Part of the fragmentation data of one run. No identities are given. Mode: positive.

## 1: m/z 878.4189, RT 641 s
240.949 [4499] 326.961 [8276] 345.174 [3386] 412.156 [1777] 412.948 [5497] 431.242 [7011] 498.947 [9999] 500.081 [1861] 517.160 [7944] 584.944 [9726] 586.040 [2458] 603.146 [5537] 670.243 [2272] 670.945 [8349] 671.930 [2032] 689.290 [3979] 757.092 [5556] 758.079 [1980] 775.211 [3982] 843.031 [2942] 861.151 [9994] 862.322 [2693]

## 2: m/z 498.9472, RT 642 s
155.151 [5361] 241.170 [701] 326.063 [2883] 327.092 [9999] 339.776 [1898] 411.873 [2340] 412.925 [3942] 431.431 [457]

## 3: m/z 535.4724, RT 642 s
133.095 [3872] 177.152 [4174] 221.160 [1036] 265.238 [1185] 283.242 [9999] 284.319 [1028] 297.330 [807] 341.264 [5585] 342.415 [1148] 385.257 [2893] 386.306 [581] 447.402 [1658] 491.540 [1372]

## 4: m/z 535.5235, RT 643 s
133.096 [3718] 177.138 [3581] 195.249 [446] 221.207 [830] 239.238 [465] 265.147 [1047] 283.254 [9999] 284.247 [1527] 341.290 [5307] 342.346 [1236] 385.329 [2861] 386.366 [684] 447.407 [1435] 491.491 [1322]

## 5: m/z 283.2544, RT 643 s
89.975 [436] 177.166 [9999] 178.188 [1230] 195.181 [1916] 221.195 [1100] 239.237 [1774] 265.135 [1191]

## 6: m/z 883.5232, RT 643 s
281.220 [1027] 326.839 [1010] 367.200 [1091] 414.015 [837] 453.330 [3384] 498.804 [820] 539.436 [8449] 540.430 [2320] 587.071 [1091] 625.341 [8271] 626.366 [2548] 673.047 [930] 673.919 [973] 711.352 [8197] 712.438 [2847] 778.125 [1180] 797.438 [9999] 798.438 [4177] 799.451 [1169] 863.250 [1408] 864.281 [2794] 881.928 [847]

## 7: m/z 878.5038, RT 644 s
240.942 [4628] 326.328 [1655] 327.018 [7895] 328.041 [1597] 345.146 [2771] 412.851 [7577] 431.163 [5410] 498.804 [9628] 517.234 [7817] 584.303 [2890] 585.057 [7592] 586.063 [1649] 603.289 [6000] 671.087 [8817] 672.035 [2182] 689.140 [3227] 757.056 [6083] 758.153 [2218] 775.194 [4865] 843.087 [1889] 861.275 [9999] 862.249 [3300]

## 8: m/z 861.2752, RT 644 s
240.768 [1120] 327.190 [1924] 345.232 [964] 373.234 [446] 412.781 [2456] 431.240 [2241] 498.835 [3606] 517.231 [5966] 584.759 [7221] 585.453 [1288] 603.305 [3591] 657.563 [446] 670.273 [1555] 671.113 [7939] 671.947 [856] 689.265 [3266] 756.012 [505] 757.059 [9999] 775.303 [6684] 776.385 [995] 842.940 [5170]

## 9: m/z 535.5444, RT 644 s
133.153 [3601] 177.131 [3781] 195.172 [414] 221.148 [854] 239.192 [490] 265.292 [805] 283.245 [9999] 284.306 [1361] 341.228 [5234] 342.245 [1062] 385.328 [3120] 386.382 [726] 447.479 [1511] 491.477 [1498] 492.564 [416]

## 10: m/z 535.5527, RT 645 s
177.151 [3249] 221.174 [1041] 265.175 [785] 283.240 [9999] 284.309 [1482] 297.360 [672] 341.323 [5205] 342.335 [1216] 385.256 [2656] 386.297 [585] 447.413 [1892] 448.424 [473] 491.553 [1463]

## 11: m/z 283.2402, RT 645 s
89.121 [5932] 133.144 [9999] 134.070 [665] 177.146 [9213] 195.246 [2135] 221.168 [460] 239.115 [1872] 265.201 [978]

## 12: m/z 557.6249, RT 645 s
521.338 [444] 538.471 [9999] 539.450 [2170] 540.374 [736] 541.385 [1185] 555.544 [4349]

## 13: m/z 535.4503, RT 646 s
177.127 [3313] 195.214 [401] 221.199 [1036] 253.247 [414] 265.205 [1095] 283.184 [9999] 284.211 [842] 297.312 [943] 341.347 [5483] 385.260 [2531] 386.279 [651] 447.418 [1715] 491.486 [1822]

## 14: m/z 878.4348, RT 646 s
241.176 [3601] 326.925 [8622] 345.195 [3381] 412.823 [5820] 431.231 [5937] 498.961 [9755] 517.203 [8651] 518.333 [1515] 584.534 [4177] 585.166 [7768] 586.044 [2010] 603.157 [6323] 604.305 [1669] 670.962 [9975] 672.041 [2663] 689.168 [3840] 756.944 [6386] 758.220 [1815] 775.299 [4480] 843.019 [2702] 861.239 [9999] 862.303 [3347]

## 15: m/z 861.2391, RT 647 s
327.057 [2466] 345.237 [1754] 412.671 [1910] 431.178 [1734] 498.452 [1488] 499.206 [1670] 517.245 [3986] 526.407 [512] 584.888 [6523] 586.248 [871] 603.188 [3361] 670.458 [633] 671.073 [7538] 689.177 [4282] 690.561 [1008] 756.834 [9999] 757.973 [1105] 775.218 [5336] 843.039 [998] 844.227 [530]

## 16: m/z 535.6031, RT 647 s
177.111 [3547] 221.233 [1038] 253.176 [415] 265.224 [1187] 283.229 [9999] 284.304 [1067] 341.371 [5444] 342.362 [1220] 385.265 [2844] 386.262 [707] 447.412 [1931] 448.457 [515] 491.479 [1240] 492.489 [486]

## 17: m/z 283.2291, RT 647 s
133.127 [9262] 177.140 [9999] 178.169 [715] 195.230 [1665] 221.181 [1109] 239.229 [865]

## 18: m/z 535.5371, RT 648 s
133.110 [3706] 177.144 [3632] 221.126 [961] 239.223 [509] 265.299 [1076] 283.199 [9999] 284.329 [1228] 297.313 [874] 341.255 [4890] 342.336 [1052] 385.306 [2766] 386.341 [777] 447.487 [1506] 491.542 [1351]

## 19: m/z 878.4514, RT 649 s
240.936 [4453] 326.913 [8422] 345.153 [3357] 412.890 [7260] 431.165 [5371] 498.786 [9867] 500.013 [2109] 517.263 [8549] 584.408 [2481] 585.076 [8324] 586.076 [1794] 603.253 [5893] 671.029 [8774] 672.114 [2658] 689.197 [3537] 757.083 [5620] 758.088 [1770] 775.174 [5517] 776.223 [1990] 842.973 [2658] 861.206 [9999] 862.265 [2719]

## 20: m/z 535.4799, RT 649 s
133.175 [3886] 177.097 [3418] 195.249 [455] 221.198 [839] 239.171 [527] 265.246 [1167] 283.184 [9999] 284.226 [1443] 297.243 [845] 341.297 [5917] 342.396 [1074] 385.287 [3054] 386.334 [806] 447.448 [1296] 448.517 [565] 491.535 [1482] 492.534 [404] 533.428 [510]

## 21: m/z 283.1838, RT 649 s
89.092 [6049] 133.046 [8803] 177.129 [9999] 178.182 [538] 195.217 [2409] 221.229 [1831] 239.243 [850] 265.303 [871]

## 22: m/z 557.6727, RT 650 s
520.215 [419] 537.589 [736] 538.588 [7616] 539.477 [2259] 540.458 [541] 541.350 [897] 555.502 [9999]

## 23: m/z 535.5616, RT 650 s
133.106 [3825] 177.204 [3608] 221.140 [1062] 265.293 [1148] 283.223 [9999] 297.372 [855] 341.312 [5380] 342.383 [1048] 385.282 [2715] 386.407 [646] 447.501 [1384] 491.452 [1301]

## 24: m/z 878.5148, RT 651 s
240.891 [3906] 326.906 [6840] 345.190 [3340] 412.201 [1616] 412.924 [4575] 431.205 [5039] 498.884 [8407] 517.307 [7245] 518.263 [1423] 584.364 [1517] 585.111 [7094] 586.194 [2112] 603.195 [5092] 604.299 [1514] 671.043 [6928] 672.123 [2333] 689.129 [3054] 756.945 [5244] 775.236 [3715] 842.959 [2416] 861.246 [9999] 862.317 [2439]

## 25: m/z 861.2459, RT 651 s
327.191 [1069] 345.179 [413] 413.015 [874] 431.108 [3762] 493.766 [425] 496.784 [950] 498.936 [3147] 517.217 [6865] 584.830 [8593] 603.259 [5556] 670.440 [5810] 671.212 [6235] 689.239 [4289] 745.860 [447] 755.589 [471] 756.992 [9999] 758.193 [1224] 775.330 [7323] 842.594 [5009]

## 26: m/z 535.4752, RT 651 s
133.144 [3462] 177.064 [3462] 195.243 [515] 265.147 [965] 283.230 [9999] 284.251 [1533] 297.288 [714] 341.330 [4375] 385.204 [2771] 386.334 [743] 447.452 [1680] 491.551 [1128] 533.449 [518]

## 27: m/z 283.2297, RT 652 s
133.147 [9999] 134.143 [592] 178.176 [1373] 195.136 [1412] 221.141 [1334] 265.286 [1008]

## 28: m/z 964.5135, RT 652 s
241.003 [3808] 327.019 [7206] 345.186 [3432] 412.843 [7367] 431.167 [4751] 498.226 [1800] 498.918 [8432] 500.058 [1760] 517.207 [6928] 585.051 [9999] 586.062 [1749] 603.217 [5903] 670.364 [1872] 671.110 [7304] 672.142 [2186] 689.203 [3618] 757.087 [5488] 758.190 [2041] 775.188 [2130] 843.020 [3325] 861.303 [2419] 947.272 [4875]

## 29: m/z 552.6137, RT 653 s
533.578 [1455] 535.449 [9999] 536.458 [3120]

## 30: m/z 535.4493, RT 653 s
177.103 [2881] 221.190 [936] 265.150 [709] 283.231 [9999] 284.302 [1136] 297.357 [547] 339.287 [465] 341.360 [3615] 385.246 [2189] 386.365 [506] 447.422 [1417] 491.474 [955]

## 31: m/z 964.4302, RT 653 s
240.959 [5224] 327.040 [8359] 345.131 [3383] 412.949 [7353] 431.127 [4794] 498.913 [9945] 499.920 [1698] 517.182 [6752] 584.470 [3056] 585.092 [7421] 586.010 [2160] 603.281 [6957] 671.067 [9999] 672.058 [2132] 689.306 [3298] 757.053 [7480] 758.112 [1964] 775.148 [2335] 842.914 [5029] 861.320 [2673] 928.964 [1980] 947.417 [6147]

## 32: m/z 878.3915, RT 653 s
240.853 [3579] 259.134 [1420] 326.884 [6908] 345.157 [3139] 412.885 [3862] 431.258 [5727] 498.989 [8183] 517.173 [7411] 518.237 [1758] 585.075 [8481] 603.201 [4929] 604.279 [1592] 671.072 [9164] 672.134 [2710] 689.150 [3637] 756.938 [4328] 758.097 [1671] 775.232 [4082] 776.246 [1517] 843.206 [2264] 861.258 [9999] 862.251 [2817]

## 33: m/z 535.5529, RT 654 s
133.148 [3674] 195.190 [478] 221.198 [900] 265.254 [973] 283.281 [9999] 339.375 [516] 341.228 [4133] 342.361 [1222] 385.326 [2284] 386.426 [694] 447.497 [1299] 491.482 [952] 492.556 [443] 533.584 [680]

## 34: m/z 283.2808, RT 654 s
133.129 [9213] 134.135 [1049] 177.197 [9999] 178.189 [701] 195.138 [2505] 221.226 [1166] 239.278 [1553] 265.283 [1709]

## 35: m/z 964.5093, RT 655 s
240.964 [3894] 326.891 [8310] 345.247 [3383] 412.907 [5327] 431.278 [4914] 499.056 [9999] 517.224 [6161] 584.981 [8925] 586.073 [2015] 603.192 [5966] 604.301 [1526] 671.045 [8603] 672.174 [1830] 689.180 [3820] 756.491 [1898] 757.093 [4963] 758.139 [2052] 775.228 [2529] 843.003 [4011] 861.220 [2873] 928.999 [1606] 947.313 [4314]

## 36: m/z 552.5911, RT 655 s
533.573 [2993] 534.729 [1664] 535.472 [9999] 536.470 [3794]

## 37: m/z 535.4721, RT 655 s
133.075 [3423] 177.229 [3073] 221.031 [699] 239.278 [474] 265.210 [944] 283.223 [9999] 284.287 [1206] 297.350 [566] 339.392 [861] 341.273 [3913] 342.385 [676] 383.307 [421] 385.206 [2076] 386.412 [649] 447.424 [1440] 491.487 [991]

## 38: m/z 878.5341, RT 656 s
240.899 [3659] 326.891 [6142] 345.127 [3105] 412.816 [6323] 431.269 [5497] 498.416 [2907] 499.044 [7270] 500.039 [1651] 517.216 [7387] 518.296 [1510] 585.018 [9193] 586.117 [2326] 603.233 [5419] 671.006 [6928] 672.064 [1926] 689.232 [3984] 756.904 [4751] 758.119 [1769] 775.253 [3935] 843.026 [2895] 861.298 [9999] 862.275 [2110]

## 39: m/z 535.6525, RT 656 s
133.140 [4143] 177.094 [3425] 221.207 [908] 265.222 [877] 283.202 [9999] 284.259 [1360] 297.269 [668] 339.250 [955] 341.264 [3864] 342.364 [1009] 385.373 [1689] 386.375 [665] 447.484 [1322] 491.534 [1078] 533.453 [671]

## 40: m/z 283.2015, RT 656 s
177.161 [9999] 178.188 [1044] 239.131 [619] 264.914 [936]

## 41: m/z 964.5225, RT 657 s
241.047 [3347] 326.995 [8022] 345.123 [3508] 412.953 [6186] 431.139 [4043] 498.879 [9999] 500.037 [1756] 517.240 [6279] 518.177 [1311] 584.921 [9047] 586.047 [1698] 603.310 [5898] 604.348 [1350] 670.984 [8329] 672.025 [2575] 689.230 [3618] 757.151 [4604] 758.113 [1661] 775.156 [2304] 843.098 [4172] 861.268 [2639] 947.217 [4218]

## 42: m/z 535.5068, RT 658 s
133.167 [3366] 177.213 [3415] 195.066 [450] 221.182 [779] 265.220 [931] 283.183 [9999] 284.330 [1052] 297.351 [513] 339.325 [1080] 341.371 [2697] 342.415 [408] 383.215 [420] 385.325 [1553] 447.488 [1054] 491.479 [622]

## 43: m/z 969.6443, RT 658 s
367.254 [1154] 453.424 [1452] 499.952 [967] 539.368 [5993] 540.423 [1478] 586.002 [1066] 605.182 [1095] 625.325 [8827] 626.377 [2939] 673.051 [987] 674.153 [1452] 711.388 [7942] 712.330 [3234] 759.239 [1037] 760.106 [1360] 797.473 [7120] 798.391 [2770] 883.526 [9999] 884.477 [4579] 885.360 [943] 932.047 [937] 950.324 [2312]

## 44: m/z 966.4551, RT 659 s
240.963 [3852] 327.046 [7626] 345.175 [3283] 412.961 [6142] 431.111 [3972] 498.891 [8212] 499.861 [2057] 517.212 [6611] 584.939 [9999] 586.025 [2881] 603.283 [6918] 671.034 [9574] 672.081 [3300] 689.166 [4440] 757.136 [6889] 758.145 [2298] 775.157 [1857] 843.003 [4128] 861.180 [2693] 929.021 [1787] 947.214 [6933] 948.131 [2549]

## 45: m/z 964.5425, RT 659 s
240.922 [4104] 327.055 [8544] 345.135 [3486] 412.931 [5688] 431.222 [5043] 498.879 [9999] 500.033 [2134] 517.144 [6684] 584.216 [1784] 584.964 [8105] 586.090 [2475] 603.287 [5873] 671.027 [8446] 672.162 [2142] 689.226 [3213] 756.462 [2098] 757.140 [5800] 775.217 [1930] 843.130 [3513] 861.131 [2644] 929.000 [2141] 947.229 [4628]

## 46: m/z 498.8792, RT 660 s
154.899 [1297] 241.005 [1948] 326.991 [9999] 345.230 [561] 412.911 [5917]

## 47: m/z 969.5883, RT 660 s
326.905 [804] 327.906 [903] 367.250 [996] 453.351 [1711] 500.228 [1004] 539.351 [7108] 540.443 [1988] 587.100 [1113] 625.344 [7979] 626.407 [2432] 672.274 [953] 673.143 [810] 674.112 [820] 711.384 [8888] 712.322 [2650] 760.082 [1199] 797.444 [7802] 798.465 [2968] 883.505 [9999] 884.538 [5315] 885.536 [797] 950.363 [2590]

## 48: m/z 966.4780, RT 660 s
241.005 [3567] 327.012 [7411] 345.118 [3872] 412.850 [7348] 431.227 [4492] 498.282 [2761] 498.943 [8149] 499.964 [2510] 517.201 [6284] 585.047 [8393] 585.970 [2619] 603.228 [6850] 671.129 [9999] 672.023 [2351] 689.186 [3274] 756.975 [7714] 758.142 [2412] 775.215 [2739] 842.971 [4960] 861.222 [2895] 947.314 [7558] 948.316 [2929]

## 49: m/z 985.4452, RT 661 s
291.193 [431] 383.203 [637] 469.245 [1076] 555.297 [6715] 556.315 [1930] 557.392 [585] 641.287 [8180] 642.346 [2576] 643.378 [1030] 727.329 [8463] 728.388 [3171] 729.355 [677] 813.467 [8481] 814.410 [3176] 815.496 [784] 899.479 [9999] 900.542 [4492] 901.469 [1352] 982.886 [587] 983.659 [1884]

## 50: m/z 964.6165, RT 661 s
241.006 [4289] 327.018 [7499] 345.191 [2983] 412.924 [6742] 431.130 [4079] 498.843 [9281] 499.872 [1647] 517.237 [5961] 584.962 [9687] 603.237 [5966] 604.300 [1731] 670.956 [9999] 672.027 [2074] 689.259 [3103] 756.556 [1828] 757.227 [5288] 758.146 [1656] 775.140 [2763] 843.001 [3894] 844.149 [1780] 861.227 [2281] 947.189 [5156]

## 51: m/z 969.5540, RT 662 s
326.793 [1696] 367.362 [1107] 453.208 [1511] 539.367 [6076] 540.388 [1676] 587.034 [1134] 588.097 [1499] 625.355 [8496] 626.367 [2357] 672.162 [1170] 673.188 [1307] 674.049 [1060] 711.511 [7678] 712.565 [2646] 760.007 [2142] 797.476 [7053] 798.583 [3166] 846.297 [1221] 883.449 [9999] 884.594 [4056] 932.178 [995] 950.266 [2184]

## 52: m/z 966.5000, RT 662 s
240.983 [4636] 326.955 [8588] 345.214 [4028] 412.895 [7128] 431.164 [5097] 498.944 [9696] 499.995 [2531] 517.195 [6728] 584.446 [3593] 585.086 [8256] 585.949 [2917] 603.169 [7094] 671.032 [9999] 672.020 [3186] 689.248 [4174] 757.038 [7480] 758.035 [2617] 775.345 [2798] 843.194 [3596] 861.135 [2763] 947.127 [7504] 948.227 [3471]

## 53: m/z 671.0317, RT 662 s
240.953 [849] 327.162 [2195] 412.841 [3291] 497.693 [1754] 498.824 [9999] 584.292 [1698] 585.096 [6977]

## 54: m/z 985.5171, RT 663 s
383.180 [68] 469.288 [230] 470.273 [73] 555.358 [981] 556.398 [253] 557.345 [68] 641.378 [1333] 642.388 [353] 727.400 [1154] 728.435 [464] 729.519 [189] 813.401 [1191] 814.335 [547] 815.459 [148] 899.448 [1412] 900.413 [804] 901.576 [210] 983.239 [86] 985.517 [9999]

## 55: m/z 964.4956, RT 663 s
241.014 [3693] 326.969 [7792] 345.188 [2583] 412.397 [2761] 413.059 [5395] 431.250 [5175] 498.924 [9311] 517.217 [5952] 518.302 [1645] 585.029 [9999] 586.092 [1997] 603.133 [6498] 670.987 [8817] 672.132 [2602] 689.129 [3894] 757.080 [5361] 758.152 [1824] 775.298 [1835] 843.117 [2654] 844.195 [1511] 861.302 [2461] 947.153 [4699]

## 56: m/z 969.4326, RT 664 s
327.993 [939] 367.336 [872] 453.360 [1601] 500.994 [1054] 539.335 [5493] 540.348 [1199] 587.060 [1467] 588.033 [807] 625.300 [7824] 626.439 [2140] 672.103 [843] 673.062 [965] 674.183 [1161] 711.385 [6922] 712.346 [1841] 759.963 [1269] 797.502 [5180] 798.491 [1957] 846.061 [756] 883.505 [9999] 884.469 [3307] 950.239 [1827]

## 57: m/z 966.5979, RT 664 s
240.938 [4140] 326.909 [8285] 345.137 [3662] 412.919 [6503] 431.257 [4492] 498.985 [8788] 517.154 [6498] 518.216 [2221] 584.364 [2883] 585.096 [8920] 586.101 [2553] 603.179 [6742] 670.997 [9999] 672.104 [3037] 689.103 [3501] 757.075 [5986] 758.042 [2536] 775.241 [2483] 842.979 [4890] 861.268 [2878] 947.183 [8241] 948.284 [2715]

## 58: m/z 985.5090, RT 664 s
383.240 [401] 469.296 [1378] 555.360 [6473] 556.358 [1637] 557.359 [568] 641.343 [9089] 642.435 [2896] 643.449 [759] 727.370 [8357] 728.524 [3176] 729.445 [1255] 813.425 [8276] 814.378 [3762] 815.432 [1027] 899.456 [9999] 900.479 [5809] 901.520 [1928] 948.552 [448] 983.129 [503]

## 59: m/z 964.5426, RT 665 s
240.972 [5112] 326.925 [8891] 345.147 [3513] 412.287 [2047] 412.976 [5576] 431.141 [4282] 498.824 [9623] 499.919 [2049] 517.216 [5888] 584.927 [9999] 586.040 [1970] 603.238 [5805] 670.484 [3271] 671.098 [6923] 672.079 [2165] 689.270 [4172] 757.121 [7299] 775.103 [2263] 843.077 [3093] 861.187 [2553] 929.034 [1826] 947.274 [5317]

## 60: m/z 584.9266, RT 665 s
155.127 [1661] 240.174 [872] 240.990 [2179] 326.284 [1761] 326.899 [3984] 407.709 [483] 412.821 [9999] 498.199 [3110] 498.987 [4433]

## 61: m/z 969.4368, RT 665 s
327.976 [1086] 367.295 [848] 453.323 [1494] 499.849 [1157] 539.382 [6413] 540.438 [1049] 586.172 [1005] 587.151 [1336] 605.258 [919] 625.372 [6692] 626.450 [1865] 672.265 [1128] 673.194 [1150] 711.388 [6317] 712.444 [2454] 759.170 [1038] 797.400 [6370] 798.528 [2824] 883.481 [9999] 884.458 [4382] 949.391 [1681] 950.220 [1884]

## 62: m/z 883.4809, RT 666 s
367.071 [947] 453.242 [3033] 539.357 [7328] 625.311 [7256] 626.334 [1108] 711.423 [9999] 712.673 [1698] 797.488 [7411] 798.553 [2707]

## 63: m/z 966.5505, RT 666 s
240.982 [4438] 326.913 [9716] 345.197 [3313] 412.917 [7074] 431.221 [5576] 499.021 [9867] 517.224 [8085] 584.398 [2512] 585.084 [9823] 586.132 [2802] 603.188 [7070] 604.408 [2452] 671.107 [9999] 672.074 [3361] 689.101 [4968] 757.062 [8315] 758.031 [3586] 775.266 [3152] 842.896 [4687] 861.266 [2820] 947.277 [8324] 948.282 [2905]

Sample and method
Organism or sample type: Natrarchaeobius chitinivorans
Acquired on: LTQ XL
Preparation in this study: Freeze-dried biomass extracted by modified Bligh-Dyer, redissolved in hexane:isopropanol:water, analysed by normal-phase HPLC-ion trap MS (LTQ XL).
Material: archaeal biomass lipid extract
Setting: hypersaline lake isolate
Data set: Lipidome of archaea From Hypersaline Lakes2
Accession: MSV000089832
